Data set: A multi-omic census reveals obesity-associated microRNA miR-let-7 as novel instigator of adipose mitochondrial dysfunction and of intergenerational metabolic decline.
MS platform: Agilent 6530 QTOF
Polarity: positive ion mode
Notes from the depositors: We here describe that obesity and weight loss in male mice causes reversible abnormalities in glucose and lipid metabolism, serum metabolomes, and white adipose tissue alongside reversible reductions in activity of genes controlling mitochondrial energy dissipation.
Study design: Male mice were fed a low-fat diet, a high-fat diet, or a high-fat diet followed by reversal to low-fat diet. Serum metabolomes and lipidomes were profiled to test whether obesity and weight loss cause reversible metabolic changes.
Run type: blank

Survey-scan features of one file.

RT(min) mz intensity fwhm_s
5.13 525.165 4.3e3 3
5.14 261.077 9.0e3 3
5.14 725.311 5.3e3 8
5.14 528.167 3.7e3 2
5.14 1009.353 4.3e4 3
5.14 1025.326 7.4e3 3
5.15 543.137 3.7e3 4
5.16 747.297 7.1e3 2
5.16 720.356 5.7e3 6
5.17 571.191 2.0e4 2
5.17 185.115 6.2e3 3
5.17 107.071 4.1e3 3
5.17 163.133 1.9e4 3
5.17 283.091 8.5e3 3
5.18 527.226 2.4e6 2
5.18 549.208 6.5e5 3
5.18 544.253 3.4e5 2
5.18 565.179 7.0e4 3
5.18 581.144 3.1e4 2
5.18 291.077 1.4e4 2
5.18 569.193 3.7e3 2
5.20 587.162 4.9e3 3
5.20 791.320 4.1e3 2
5.20 747.297 4.0e3 1
5.22 571.252 1.3e6 2
5.22 588.279 6.8e5 3
5.22 593.234 5.1e5 2
5.22 609.206 5.8e4 3
5.22 625.171 2.2e4 2
5.22 313.089 1.1e4 2
5.22 305.103 9.2e3 2
5.23 541.207 3.9e3 3
5.23 631.188 9.0e3 3
5.26 632.305 6.6e5 2
5.26 615.278 5.4e5 2
5.26 637.260 3.0e5 2
5.26 653.231 3.7e4 2
5.26 660.245 2.4e4 2
5.26 669.197 1.4e4 2
5.26 675.215 1.1e4 2
5.26 335.103 1.0e4 2
5.26 327.117 7.4e3 2
5.26 795.215 5.0e3 2
5.27 207.160 1.3e5 2
5.27 224.186 5.2e4 2
5.27 229.141 4.0e4 2
5.27 151.097 5.6e3 2
5.27 245.115 4.4e3 2
5.29 676.331 4.5e5 2
5.29 659.304 2.3e5 2
5.29 681.286 1.7e5 2
5.29 697.258 2.2e4 2
5.29 357.117 6.3e3 3
5.29 713.222 6.2e3 2
5.29 349.131 5.1e3 2
5.29 719.242 4.8e3 2
5.32 720.357 2.4e5 2
5.32 703.329 1.1e5 2
5.32 725.312 9.1e4 2
5.32 741.285 1.1e4 2
5.32 363.160 5.0e3 2
5.32 379.129 4.6e3 3
5.32 371.144 3.7e3 3
5.33 379.131 4.7e3 3
5.34 475.155 4.1e3 2
5.35 764.382 7.5e4 2
5.35 747.355 4.0e4 2
5.35 769.337 3.1e4 2
5.35 382.695 2.8e4 2
5.35 385.173 1.8e4 3
5.35 393.160 4.5e3 3
5.35 785.310 4.4e3 2
5.36 246.243 8.2e3 2
5.36 808.408 1.6e4 2
5.36 407.186 1.3e4 2
5.36 813.363 7.0e3 3
5.37 404.708 3.4e4 2
5.38 429.198 5.6e3 2
5.38 426.722 1.3e4 2
5.39 286.069 6.8e3 2
5.40 448.735 4.5e3 2
5.42 244.155 1.1e4 2
5.43 249.110 1.6e4 2
5.43 227.128 8.3e3 2
5.46 191.071 1.0e5 2
5.46 209.081 6.0e4 2
5.46 304.027 9.3e3 2
5.46 345.052 3.9e3 2
5.48 288.181 2.3e4 2
5.48 293.136 2.1e4 2
5.48 271.154 1.9e4 2
5.50 272.259 4.5e3 2
5.50 263.085 4.2e3 2
5.50 258.134 4.0e3 2
5.51 205.086 4.1e3 2
5.52 332.207 3.9e4 2
5.52 337.163 1.5e4 2
5.52 315.181 8.1e3 2
5.54 302.162 4.8e3 3
5.54 376.233 3.5e4 2
5.54 307.116 9.4e3 2
5.54 381.189 9.1e3 2
5.54 221.081 6.6e3 2
5.54 302.159 6.0e3 2
5.54 286.274 3.8e3 2
5.55 200.237 6.5e3 2
5.57 420.259 2.4e4 2
5.57 425.215 3.7e3 2
5.57 351.142 6.4e3 2
5.57 346.186 5.1e3 2
5.58 89.507 7.8e3 48
5.58 464.285 1.4e4 2
5.59 508.311 6.9e3 2
5.59 390.212 4.0e3 2
5.61 300.289 4.0e3 2
5.62 358.126 8.3e3 5
5.62 125.986 3.8e3 50
5.63 244.193 1.0e4 2
5.63 266.175 4.8e3 2
5.65 191.104 8.7e3 2
5.65 169.122 6.7e3 2
5.66 182.984 5.7e3 52
5.68 121.051 2.4e5 34
5.69 406.202 1.4e4 2
5.70 274.274 6.9e4 2
5.71 230.248 9.4e3 2
5.73 290.268 1.1e4 2
5.73 141.958 8.6e3 53
5.80 200.238 5.2e3 2
5.85 272.259 6.3e3 2
5.86 214.253 3.8e3 2
5.87 471.178 1.2e4 3
5.87 343.295 2.4e4 2
5.87 365.277 1.0e4 2
5.90 228.269 1.5e5 2
5.91 256.300 7.3e4 2
5.94 515.204 2.0e4 4
5.94 537.186 6.6e3 4
5.94 559.186 1.5e4 2
5.96 691.247 4.6e3 3
5.98 603.195 6.8e4 2
5.98 559.229 3.0e4 3
5.98 581.212 2.0e4 2
5.98 576.257 1.4e4 3
5.98 619.167 1.2e4 2
6.01 302.305 9.9e3 2
6.01 620.282 2.5e4 3
6.01 625.238 1.8e4 3
6.01 663.194 1.1e4 3
6.02 647.223 7.0e4 3
6.02 604.255 5.4e3 2
6.02 250.178 6.4e3 4
6.03 228.196 8.1e3 4
6.05 664.309 2.2e4 4
6.05 669.265 1.4e4 4
6.06 691.248 6.4e4 3
6.06 707.220 9.9e3 3
6.07 708.334 1.5e4 4
6.07 713.290 8.1e3 4
6.08 735.273 3.2e4 3
6.08 751.247 5.2e3 3
6.08 752.360 6.1e3 4
6.08 279.094 4.5e3 2
6.10 227.126 8.7e4 2
6.10 205.144 3.8e4 2
6.10 87.045 1.5e4 2
6.10 222.170 9.2e3 2
6.10 779.299 1.0e4 3
6.11 270.315 5.0e3 2
6.12 195.175 6.3e3 2
6.17 342.372 7.4e3 2
6.18 340.357 1.1e4 2
6.18 255.161 4.7e3 2
6.19 304.300 1.2e4 2
6.20 256.300 1.6e5 2
6.22 158.154 6.2e4 2
6.23 342.372 9.8e3 2
6.26 340.357 1.5e4 2
6.29 277.180 4.3e3 2
6.30 371.327 9.6e3 2
6.30 393.307 5.3e3 2
6.31 279.158 3.6e3 6
6.33 271.188 6.1e3 3
6.33 309.132 6.1e3 3
6.33 249.206 5.5e3 3
6.34 298.348 9.3e3 3
6.35 342.372 5.5e3 2
6.38 423.235 6.1e3 5
6.40 177.055 1.3e4 2
6.40 223.097 9.3e3 2
6.40 149.023 4.7e3 2
6.42 457.158 9.8e3 2
6.42 332.331 8.0e3 2
6.42 473.133 5.7e3 2
6.45 409.177 8.9e3 2
6.45 387.194 5.7e3 2
6.45 284.331 1.3e4 2
6.49 495.127 9.3e3 2
6.52 326.379 3.8e5 2
6.54 485.189 1.6e4 3
6.54 501.163 1.0e4 4
6.54 480.234 1.0e4 5
6.55 360.339 5.1e3 5
6.55 305.172 4.4e3 3
6.60 430.388 4.7e3 2
6.62 209.190 6.1e3 4
6.67 485.190 2.2e4 4
6.67 501.164 1.1e4 4
6.68 480.234 1.6e4 4
6.70 337.235 8.6e3 4
6.70 332.280 4.0e3 4
6.72 337.106 5.0e3 2
6.75 307.188 2.1e4 5
6.75 302.233 8.8e3 5
6.75 323.163 4.5e3 4
6.75 285.206 3.9e3 5
6.78 363.215 4.3e3 3
6.81 209.154 4.8e3 2
6.81 382.440 4.3e3 2
6.86 101.075 8.5e3 104
6.88 200.202 7.6e3 2
6.89 354.286 3.8e3 3
6.91 60.045 5.7e3 65
6.91 327.077 5.3e3 2
6.96 64.017 3.8e4 108
6.98 267.173 2.8e5 2
6.98 289.154 6.1e4 2
6.98 211.110 5.3e4 2
6.98 98.985 5.0e4 2
6.98 155.047 2.2e4 2
6.98 533.336 1.5e4 2
6.98 493.147 4.4e3 2
6.98 387.217 3.8e3 2
6.99 312.229 5.5e3 2
6.99 452.517 4.3e3 2
7.01 943.992 7.6e3 104
7.02 368.425 2.1e4 3
7.02 243.136 9.0e3 2
7.08 313.235 6.0e3 4
7.08 308.280 4.2e3 4
7.09 352.319 4.0e3 4
7.09 357.262 4.0e3 5
7.09 352.315 3.7e3 4
7.16 335.220 6.5e3 4
7.19 399.252 4.4e3 2
7.22 90.977 4.3e3 71
7.24 383.204 1.1e5 2
7.24 361.222 4.0e4 2
7.24 378.249 1.5e4 2
7.24 399.180 1.3e4 2
7.25 396.331 4.0e3 4
7.27 100.076 6.0e4 120
7.28 144.982 1.1e5 53
7.28 103.956 2.7e4 5
7.28 102.128 1.7e4 81
7.28 184.985 1.0e4 3
7.28 143.959 4.0e3 3
7.28 186.981 4.0e3 4
7.29 228.269 5.6e3 79
7.29 279.159 1.6e4 3
7.29 205.087 4.9e3 2
7.31 233.194 1.4e4 2
7.34 130.159 6.1e3 78
7.45 854.582 5.7e3 3
7.46 810.558 1.3e4 4
7.47 815.513 4.2e3 4
7.48 766.530 1.9e4 3
7.48 771.486 5.0e3 3
7.50 722.504 1.8e4 3
7.50 727.460 5.0e3 3
7.52 678.478 1.5e4 3
7.52 683.433 4.1e3 4
7.54 425.215 1.8e4 2
7.54 403.232 1.1e4 2
7.54 634.452 1.1e4 4
7.55 121.139 4.3e3 2
7.56 590.426 7.9e3 4
7.57 546.401 5.5e3 3
7.73 899.440 9.1e3 3
7.73 894.485 6.8e3 3
7.75 121.140 4.1e3 18
7.79 251.047 4.3e3 2
7.83 380.337 4.1e3 5
7.84 424.362 4.1e3 6
7.87 398.233 1.1e4 2
7.89 226.952 3.7e3 53
7.94 556.441 4.5e3 3
7.95 512.414 5.7e3 3
7.96 427.247 4.1e3 4
7.97 468.391 7.9e3 3
7.98 385.293 1.3e4 2
7.98 429.318 6.4e3 3
7.98 336.311 2.4e4 2
7.98 380.338 2.2e4 2
7.98 424.364 1.5e4 3
7.98 341.267 1.5e4 2
7.98 457.274 5.6e3 92
7.98 357.242 4.1e3 3
7.99 319.285 9.7e3 2
7.99 363.311 5.7e3 3
8.01 433.331 1.7e4 50
8.03 419.317 6.3e5 50
8.03 149.023 1.7e4 35
8.03 275.165 1.2e4 50
8.03 293.175 8.5e3 50
8.03 71.086 6.7e3 50
8.03 434.334 5.4e3 13
8.03 85.102 5.2e3 42
8.04 127.148 1.2e4 50
8.06 121.140 4.2e3 9
8.17 226.952 1.5e4 5
8.17 430.913 4.8e3 5
8.17 362.926 4.2e3 5
8.19 243.941 6.6e3 2
8.20 441.297 6.5e4 11
8.20 859.603 1.4e4 10
8.20 260.933 6.1e3 2
8.20 181.949 3.8e3 2
8.21 107.966 5.1e4 2
8.21 192.944 8.8e3 2
8.21 175.954 4.9e3 3
8.21 442.301 1.8e4 11
8.21 227.125 4.5e3 9
8.22 64.016 1.3e5 8
8.22 158.964 2.4e4 6
8.22 162.907 4.4e3 2
8.22 80.948 1.5e4 2
8.22 217.103 1.1e4 3
8.22 82.945 5.7e3 2
8.22 261.130 4.6e3 4
8.22 399.303 4.2e3 3
8.24 311.124 2.1e4 1
8.24 343.130 7.3e3 2
8.24 216.923 6.7e3 2
8.24 379.112 6.4e3 1
8.24 447.097 3.8e3 1
8.25 90.977 4.7e4 4
8.26 226.952 6.7e4 5
8.26 498.901 1.6e4 5
8.26 566.889 1.4e4 4
8.26 634.876 1.2e4 4
8.26 294.939 1.2e4 5
8.26 702.862 1.1e4 4
8.26 838.838 8.4e3 4
8.26 974.813 6.8e3 4
8.26 430.913 2.1e4 5
8.26 362.926 1.9e4 5
8.26 770.850 9.6e3 4
8.26 906.826 7.4e3 3
8.26 1042.800 6.0e3 3
8.27 215.125 6.0e3 3
8.28 357.148 1.5e4 4
8.28 425.134 8.4e3 4
8.28 493.121 6.2e3 3
8.28 561.108 4.4e3 3
8.30 242.926 5.2e3 7
8.31 922.010 4.2e4 4
8.33 371.164 9.6e3 2
8.33 130.159 7.4e3 3
8.33 439.151 4.4e3 3
8.33 182.190 4.6e3 2
8.34 406.202 9.1e3 2
8.35 256.300 2.2e4 2
8.35 228.269 2.1e4 2
8.35 340.357 8.6e3 2
8.35 342.373 7.4e3 2
8.35 304.300 4.9e3 2
8.36 326.378 6.3e4 2
8.36 284.331 1.1e4 2
8.36 457.277 7.3e3 31
8.41 85.102 4.0e3 60
8.42 421.322 1.8e4 68
8.43 127.148 8.7e3 67
8.44 149.023 1.3e4 57
8.44 419.316 3.7e5 68
8.45 293.175 5.3e3 68
8.47 71.086 4.3e3 63
8.57 275.165 8.2e3 60
8.64 368.425 9.0e3 4
8.73 468.418 3.7e3 7
8.78 146.980 2.7e4 78
8.81 433.331 2.0e4 64
8.81 145.985 3.9e3 62
8.87 103.956 1.6e4 77
8.91 144.982 6.0e4 78
8.92 434.334 6.4e3 63
8.95 457.277 4.8e3 15
9.00 105.954 7.4e3 78
9.11 101.075 7.3e3 78
9.21 102.128 1.6e4 66
9.38 143.033 2.1e4 4
9.38 943.991 9.3e3 11
9.51 99.969 2.1e4 8
9.51 184.986 1.0e5 8
9.51 145.957 1.4e4 7
9.52 143.959 3.6e4 8
9.52 140.995 1.2e4 9
9.52 98.962 8.9e3 10
9.52 101.965 8.3e3 8
9.52 188.979 6.0e3 8
